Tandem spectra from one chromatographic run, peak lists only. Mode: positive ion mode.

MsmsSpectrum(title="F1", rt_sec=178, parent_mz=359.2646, MZ=[119.047, 129.101, 130.062, 136.075, 140.071, 143.119, 152.144, 197.167, 212.110, 216.056], rel=[15.53, 100.00, 15.34, 17.87, 14.98, 15.34, 14.26, 29.25, 14.98, 20.40])

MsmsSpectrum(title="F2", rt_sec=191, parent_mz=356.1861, MZ=[110.071, 120.079, 143.117, 178.137, 280.108, 285.120, 296.104, 311.144, 354.176, 356.184], rel=[62.79, 31.52, 66.21, 27.86, 39.50, 47.49, 31.05, 31.52, 29.69, 100.00])

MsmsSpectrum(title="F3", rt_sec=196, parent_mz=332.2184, MZ=[128.105, 132.102, 155.121, 173.129, 174.132, 182.129, 185.164, 224.174, 245.182, 260.144], rel=[17.36, 6.38, 5.14, 100.00, 12.67, 4.94, 11.27, 6.63, 4.84, 4.99])

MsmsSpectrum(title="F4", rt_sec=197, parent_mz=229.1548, MZ=[143.072, 154.065, 155.069, 158.097, 168.080, 179.062, 181.076, 182.080, 199.087, 200.090], rel=[5.86, 55.13, 20.54, 12.51, 5.71, 9.85, 100.00, 34.79, 47.49, 12.07])

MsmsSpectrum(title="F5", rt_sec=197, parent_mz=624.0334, MZ=[393.971, 455.987, 475.994, 477.989, 540.006, 558.017, 622.030], rel=[2.30, 2.33, 2.61, 4.37, 10.64, 3.89, 100.00])

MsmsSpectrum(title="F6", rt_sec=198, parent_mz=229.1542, MZ=[105.067, 133.100, 154.065, 155.067, 158.096, 180.066, 181.076, 182.079, 199.085, 200.089], rel=[18.37, 13.33, 45.34, 18.08, 19.56, 15.11, 100.00, 31.25, 42.21, 20.74])

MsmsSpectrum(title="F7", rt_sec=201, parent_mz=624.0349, MZ=[393.972, 455.988, 475.994, 477.990, 540.007, 558.018, 622.031], rel=[2.94, 2.75, 2.87, 4.71, 11.74, 4.14, 100.00])

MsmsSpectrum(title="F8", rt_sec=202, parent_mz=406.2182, MZ=[101.069, 120.080, 129.104, 136.075, 146.061, 159.090, 186.092, 249.162, 381.126, 406.217], rel=[22.22, 72.22, 23.66, 100.00, 23.66, 22.42, 29.42, 38.89, 25.32, 41.36])

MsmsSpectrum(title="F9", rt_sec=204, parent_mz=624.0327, MZ=[393.971, 455.987, 475.993, 477.989, 540.005, 558.016, 622.030, 624.033], rel=[2.14, 2.20, 2.56, 4.38, 11.07, 3.38, 100.00, 2.59])

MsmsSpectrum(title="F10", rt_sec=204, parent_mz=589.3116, MZ=[136.075, 229.154, 233.170, 263.138, 557.998, 564.797, 586.302, 586.801, 587.298, 589.309], rel=[12.88, 8.83, 8.91, 14.39, 8.35, 8.03, 16.46, 17.65, 10.41, 100.00])

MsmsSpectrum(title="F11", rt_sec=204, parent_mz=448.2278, MZ=[103.053, 120.080, 132.081, 133.065, 146.092, 173.128, 187.106, 230.112, 446.324, 448.227], rel=[24.74, 27.27, 28.03, 27.27, 39.14, 30.81, 28.27, 25.51, 25.51, 100.00])

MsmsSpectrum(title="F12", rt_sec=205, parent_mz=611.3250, MZ=[133.085, 213.123, 215.142, 243.136, 411.181, 525.297, 608.318, 608.821, 609.325, 611.325], rel=[6.65, 4.86, 5.98, 4.76, 5.00, 4.62, 14.42, 14.89, 15.08, 100.00])

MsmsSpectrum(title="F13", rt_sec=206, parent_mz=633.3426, MZ=[136.076, 201.125, 215.139, 327.201, 388.186, 509.254, 630.325, 630.825, 631.334, 633.337], rel=[4.71, 6.67, 5.26, 5.08, 4.62, 4.94, 11.29, 9.47, 4.99, 100.00])

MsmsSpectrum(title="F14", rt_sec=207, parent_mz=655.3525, MZ=[120.083, 133.086, 136.074, 177.110, 201.120, 215.140, 652.341, 652.842, 653.345, 655.352], rel=[3.66, 3.23, 6.16, 3.19, 3.26, 4.57, 11.83, 9.66, 4.97, 100.00])

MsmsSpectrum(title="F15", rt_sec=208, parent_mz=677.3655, MZ=[133.086, 155.070, 261.133, 393.209, 437.235, 463.248, 674.357, 674.855, 675.358, 677.364], rel=[5.61, 2.06, 2.41, 2.27, 2.41, 2.17, 8.65, 9.23, 5.87, 100.00])

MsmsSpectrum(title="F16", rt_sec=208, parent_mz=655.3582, MZ=[133.085, 169.134, 177.113, 201.121, 215.137, 331.167, 652.342, 652.841, 653.346, 655.350], rel=[10.80, 5.40, 6.27, 5.51, 11.16, 7.05, 10.19, 10.91, 11.83, 100.00])

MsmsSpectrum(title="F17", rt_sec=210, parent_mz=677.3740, MZ=[133.085, 177.111, 199.093, 229.155, 375.198, 437.234, 674.365, 674.851, 675.360, 677.364], rel=[18.36, 5.99, 4.65, 5.39, 6.46, 5.90, 8.50, 5.53, 10.50, 100.00])

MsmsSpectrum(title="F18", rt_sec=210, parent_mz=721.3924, MZ=[133.086, 186.125, 349.179, 437.234, 481.261, 718.385, 718.877, 719.380, 719.886, 721.390], rel=[2.75, 2.48, 2.48, 4.93, 2.99, 14.62, 9.89, 5.83, 2.58, 100.00])

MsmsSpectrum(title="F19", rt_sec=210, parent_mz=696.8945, MZ=[133.085, 144.075, 155.070, 175.095, 177.112, 195.123, 361.180, 437.238, 481.261, 525.289], rel=[100.00, 47.12, 79.58, 48.88, 85.79, 61.78, 63.99, 50.22, 75.10, 57.33])

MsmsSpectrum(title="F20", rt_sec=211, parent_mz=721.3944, MZ=[120.080, 133.086, 177.112, 305.155, 393.212, 481.261, 718.382, 718.879, 719.383, 721.391], rel=[4.37, 9.85, 4.43, 3.68, 3.46, 3.57, 21.70, 8.44, 4.76, 100.00])

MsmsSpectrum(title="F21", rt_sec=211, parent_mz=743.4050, MZ=[133.085, 437.240, 481.264, 525.295, 569.315, 740.395, 740.897, 741.403, 741.899, 743.403], rel=[5.33, 3.49, 5.62, 3.23, 6.24, 15.16, 10.55, 8.26, 3.14, 100.00])

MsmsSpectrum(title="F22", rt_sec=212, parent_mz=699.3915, MZ=[113.057, 133.085, 177.111, 229.155, 298.221, 361.172, 481.267, 696.371, 696.867, 697.370], rel=[34.86, 43.57, 70.97, 41.10, 35.27, 74.72, 37.36, 90.89, 68.48, 100.00])

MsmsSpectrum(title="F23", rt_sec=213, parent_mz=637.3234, MZ=[343.166, 344.173, 345.177, 346.181, 468.249, 469.258, 470.261, 512.239, 513.240, 637.322], rel=[32.30, 100.00, 25.39, 2.69, 2.16, 14.39, 5.18, 10.93, 3.80, 28.96])

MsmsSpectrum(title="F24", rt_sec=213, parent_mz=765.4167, MZ=[133.085, 187.145, 201.125, 305.155, 393.206, 525.287, 762.409, 762.911, 763.409, 765.416], rel=[3.42, 3.35, 3.52, 4.87, 3.73, 3.04, 11.09, 10.99, 5.87, 100.00])

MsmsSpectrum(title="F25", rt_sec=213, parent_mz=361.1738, MZ=[120.082, 125.099, 130.063, 142.121, 204.063, 205.067, 206.038, 220.030, 245.074, 361.175], rel=[18.82, 13.50, 10.63, 10.35, 100.00, 16.81, 10.63, 11.49, 15.81, 83.35])

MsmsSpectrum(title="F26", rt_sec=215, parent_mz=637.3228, MZ=[255.211, 343.165, 344.172, 345.176, 469.255, 470.257, 512.237, 576.392, 577.394, 637.323], rel=[10.50, 46.80, 100.00, 14.77, 11.79, 12.88, 12.88, 10.41, 9.33, 28.03])

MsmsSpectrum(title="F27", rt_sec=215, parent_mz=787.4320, MZ=[121.087, 133.085, 177.111, 187.112, 437.228, 766.447, 784.423, 784.929, 785.412, 787.430], rel=[9.05, 24.52, 12.85, 8.14, 7.96, 8.05, 16.92, 12.85, 11.76, 100.00])

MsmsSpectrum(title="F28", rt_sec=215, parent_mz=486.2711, MZ=[182.092, 196.110, 229.153, 343.178, 345.146, 359.196, 361.186, 362.190, 363.188, 486.270], rel=[8.92, 6.48, 9.36, 6.39, 8.17, 16.25, 100.00, 25.02, 6.39, 36.35])

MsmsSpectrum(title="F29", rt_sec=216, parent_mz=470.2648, MZ=[110.071, 156.075, 166.085, 178.089, 285.161, 344.172, 345.180, 346.125, 346.183, 470.264], rel=[11.47, 9.28, 16.92, 7.90, 11.31, 10.94, 100.00, 12.38, 16.92, 33.72])

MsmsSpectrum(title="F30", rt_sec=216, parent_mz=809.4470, MZ=[133.086, 177.112, 203.101, 231.127, 394.209, 483.261, 731.627, 806.938, 807.441, 809.441], rel=[13.82, 9.51, 8.01, 7.21, 8.21, 8.01, 7.31, 9.11, 15.71, 100.00])

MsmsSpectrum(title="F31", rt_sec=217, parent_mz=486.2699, MZ=[120.081, 164.068, 229.153, 343.172, 345.148, 359.197, 360.193, 361.185, 362.188, 486.267], rel=[18.36, 13.53, 24.94, 14.76, 25.20, 47.90, 13.53, 100.00, 15.38, 31.27])

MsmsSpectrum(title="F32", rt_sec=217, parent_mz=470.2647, MZ=[110.071, 156.075, 166.086, 178.087, 180.103, 285.161, 344.172, 345.181, 346.183, 470.265], rel=[8.05, 10.46, 14.50, 12.82, 8.72, 9.97, 9.54, 100.00, 22.89, 53.22])

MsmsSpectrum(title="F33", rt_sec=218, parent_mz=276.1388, MZ=[115.054, 120.079, 178.160, 197.072, 232.112, 233.115, 234.116, 236.046, 245.119, 276.138], rel=[4.43, 4.04, 6.39, 3.93, 100.00, 19.17, 3.60, 3.71, 8.19, 75.59])

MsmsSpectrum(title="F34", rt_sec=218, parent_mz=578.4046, MZ=[120.078, 205.098, 255.216, 428.150, 437.233, 481.266, 576.300, 576.388, 576.641, 578.402], rel=[36.23, 18.42, 17.60, 17.81, 16.98, 25.88, 21.53, 33.96, 45.97, 100.00])

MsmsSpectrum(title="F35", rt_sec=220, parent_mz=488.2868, MZ=[120.080, 178.097, 180.099, 196.109, 197.109, 263.142, 345.143, 361.186, 474.356, 488.287], rel=[13.43, 23.96, 18.80, 100.00, 26.34, 13.64, 19.01, 14.77, 47.31, 22.01])

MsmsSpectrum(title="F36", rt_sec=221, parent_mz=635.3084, MZ=[136.075, 343.129, 344.173, 355.197, 469.256, 481.273, 510.222, 511.223, 512.235, 635.304], rel=[7.99, 21.26, 11.88, 6.19, 6.88, 6.19, 100.00, 20.64, 9.73, 24.05])

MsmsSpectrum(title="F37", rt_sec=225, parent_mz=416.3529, MZ=[122.063, 130.061, 205.066, 267.076, 294.109, 295.144, 348.107, 368.146, 393.110, 416.352], rel=[3.08, 3.37, 3.16, 3.16, 2.92, 19.14, 3.04, 4.34, 4.54, 100.00])

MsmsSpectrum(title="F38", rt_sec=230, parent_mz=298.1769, MZ=[126.090, 152.070, 166.085, 178.085, 180.101, 212.130, 213.137, 225.137, 272.151, 285.158], rel=[36.50, 43.43, 68.07, 37.11, 33.33, 47.97, 56.30, 54.44, 41.53, 100.00])

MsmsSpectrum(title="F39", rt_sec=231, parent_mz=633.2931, MZ=[126.087, 151.039, 383.125, 401.139, 470.268, 508.208, 509.207, 526.214, 527.229, 633.298], rel=[18.20, 19.91, 46.04, 84.13, 25.27, 60.79, 26.56, 29.35, 19.48, 100.00])

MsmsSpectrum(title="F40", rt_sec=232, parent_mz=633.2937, MZ=[202.081, 207.069, 383.128, 401.139, 508.213, 509.214, 527.229, 622.024, 631.324, 633.292], rel=[19.40, 18.16, 47.51, 53.71, 100.00, 27.61, 20.15, 44.29, 22.63, 60.21])

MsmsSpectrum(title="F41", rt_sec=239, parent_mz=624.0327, MZ=[393.970, 455.987, 475.993, 477.988, 540.004, 558.015, 622.029, 624.033], rel=[2.41, 2.28, 2.46, 4.19, 10.41, 4.00, 100.00, 2.22])

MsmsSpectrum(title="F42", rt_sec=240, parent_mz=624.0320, MZ=[393.970, 455.986, 475.993, 477.989, 540.006, 558.016, 622.030, 624.034], rel=[2.78, 2.45, 2.78, 4.40, 12.08, 4.89, 100.00, 2.19])

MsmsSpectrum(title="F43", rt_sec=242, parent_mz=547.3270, MZ=[272.152, 273.156, 297.158, 298.167, 299.170, 420.225, 422.243, 423.247, 545.316, 547.325], rel=[26.64, 9.77, 42.60, 100.00, 29.96, 8.04, 70.12, 17.43, 9.32, 55.47])

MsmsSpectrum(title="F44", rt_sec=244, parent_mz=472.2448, MZ=[241.130, 284.125, 287.140, 326.131, 329.147, 330.134, 347.160, 348.162, 412.222, 472.244], rel=[23.01, 23.43, 100.00, 22.81, 39.31, 24.44, 87.35, 26.27, 21.59, 37.28])

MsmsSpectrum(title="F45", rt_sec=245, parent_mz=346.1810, MZ=[120.081, 164.110, 165.099, 180.100, 220.030, 237.123, 246.128, 247.131, 302.167, 346.180], rel=[7.93, 7.50, 7.07, 7.61, 7.50, 7.39, 100.00, 25.76, 7.17, 50.88])

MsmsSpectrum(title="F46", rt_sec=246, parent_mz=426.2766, MZ=[103.062, 122.095, 159.003, 178.086, 287.888, 295.198, 301.192, 302.195, 303.196, 426.275], rel=[13.98, 19.79, 15.27, 15.27, 16.35, 14.20, 100.00, 43.24, 15.27, 86.04])

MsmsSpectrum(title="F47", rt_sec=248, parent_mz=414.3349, MZ=[98.100, 157.101, 159.116, 161.140, 168.011, 201.137, 217.133, 325.074, 363.262, 414.336], rel=[2.11, 3.92, 2.14, 2.24, 2.02, 1.99, 1.99, 1.99, 2.17, 100.00])

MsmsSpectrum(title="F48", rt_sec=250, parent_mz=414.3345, MZ=[123.043, 128.059, 133.065, 162.133, 172.951, 227.186, 298.191, 301.142, 367.194, 414.337], rel=[10.58, 13.99, 14.16, 10.07, 9.73, 10.07, 11.09, 11.26, 10.07, 100.00])

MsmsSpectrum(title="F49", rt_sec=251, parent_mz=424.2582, MZ=[135.106, 226.153, 241.167, 285.160, 299.179, 300.182, 301.184, 321.214, 323.125, 331.219], rel=[11.36, 11.36, 12.48, 37.45, 11.84, 100.00, 33.91, 13.12, 11.68, 12.32])

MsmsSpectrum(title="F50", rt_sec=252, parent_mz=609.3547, MZ=[180.102, 242.111, 287.143, 301.156, 303.169, 319.169, 359.191, 484.275, 485.284, 487.276], rel=[100.00, 14.66, 23.01, 22.63, 50.83, 26.15, 20.03, 16.14, 20.78, 14.47])

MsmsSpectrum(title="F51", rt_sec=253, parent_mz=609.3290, MZ=[133.070, 147.115, 180.102, 303.169, 304.829, 316.113, 317.154, 360.203, 392.197, 467.162], rel=[24.26, 21.29, 100.00, 84.62, 22.38, 22.91, 25.61, 23.18, 19.68, 19.14])

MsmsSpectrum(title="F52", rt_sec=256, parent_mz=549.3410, MZ=[299.175, 300.183, 301.186, 302.191, 424.258, 425.265, 426.270, 549.343], rel=[46.41, 100.00, 21.70, 2.72, 14.31, 20.13, 7.36, 30.37])

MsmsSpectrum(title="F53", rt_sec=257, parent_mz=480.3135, MZ=[133.062, 147.122, 160.076, 180.101, 240.126, 293.183, 382.347, 383.346, 384.353, 477.325], rel=[9.63, 9.37, 8.71, 8.84, 9.37, 9.89, 100.00, 37.06, 15.43, 11.08])

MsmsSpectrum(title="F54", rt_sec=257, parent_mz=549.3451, MZ=[299.177, 300.184, 301.187, 302.190, 424.260, 425.267, 426.273, 549.344], rel=[46.56, 100.00, 20.52, 2.87, 11.62, 17.54, 6.18, 24.34])

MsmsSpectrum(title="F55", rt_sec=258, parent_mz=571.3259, MZ=[148.071, 300.186, 321.158, 322.166, 323.172, 402.251, 446.241, 447.248, 448.256, 571.328], rel=[21.50, 50.24, 42.29, 100.00, 68.70, 32.01, 43.46, 74.76, 33.18, 66.60])

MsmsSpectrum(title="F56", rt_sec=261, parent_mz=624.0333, MZ=[393.970, 413.977, 475.993, 477.989, 540.006, 558.016, 622.030], rel=[2.83, 2.33, 2.45, 4.91, 11.65, 3.70, 100.00])

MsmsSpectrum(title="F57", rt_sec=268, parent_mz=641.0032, MZ=[168.102, 180.103, 199.069, 232.136, 296.125, 301.159, 359.156, 593.293, 602.023, 622.030], rel=[21.89, 23.67, 23.16, 20.10, 19.34, 19.59, 20.36, 20.10, 100.00, 19.59])

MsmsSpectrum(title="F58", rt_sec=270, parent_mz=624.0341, MZ=[393.972, 415.973, 455.987, 475.994, 477.990, 540.006, 558.016, 622.031, 624.034], rel=[2.96, 2.31, 2.62, 3.21, 4.74, 12.01, 4.32, 100.00, 2.05])

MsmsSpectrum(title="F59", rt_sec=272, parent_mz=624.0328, MZ=[393.970, 413.976, 455.987, 475.992, 477.988, 540.005, 558.015, 622.029], rel=[2.81, 2.07, 2.53, 3.04, 6.06, 12.41, 4.17, 100.00])

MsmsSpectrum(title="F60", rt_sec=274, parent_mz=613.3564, MZ=[126.090, 150.092, 151.037, 168.101, 169.105, 180.102, 258.157, 275.175, 293.185, 294.190], rel=[10.33, 42.24, 9.41, 100.00, 11.76, 62.79, 9.61, 49.07, 63.62, 15.95])

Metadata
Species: Homo sapiens
Mass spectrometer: maXis
Study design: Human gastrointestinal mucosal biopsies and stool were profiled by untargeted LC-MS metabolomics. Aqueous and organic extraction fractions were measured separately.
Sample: method: organic extract, maXis; material: gastrointestinal mucosal biopsy or stool
Dataset: Human dataset
Accession: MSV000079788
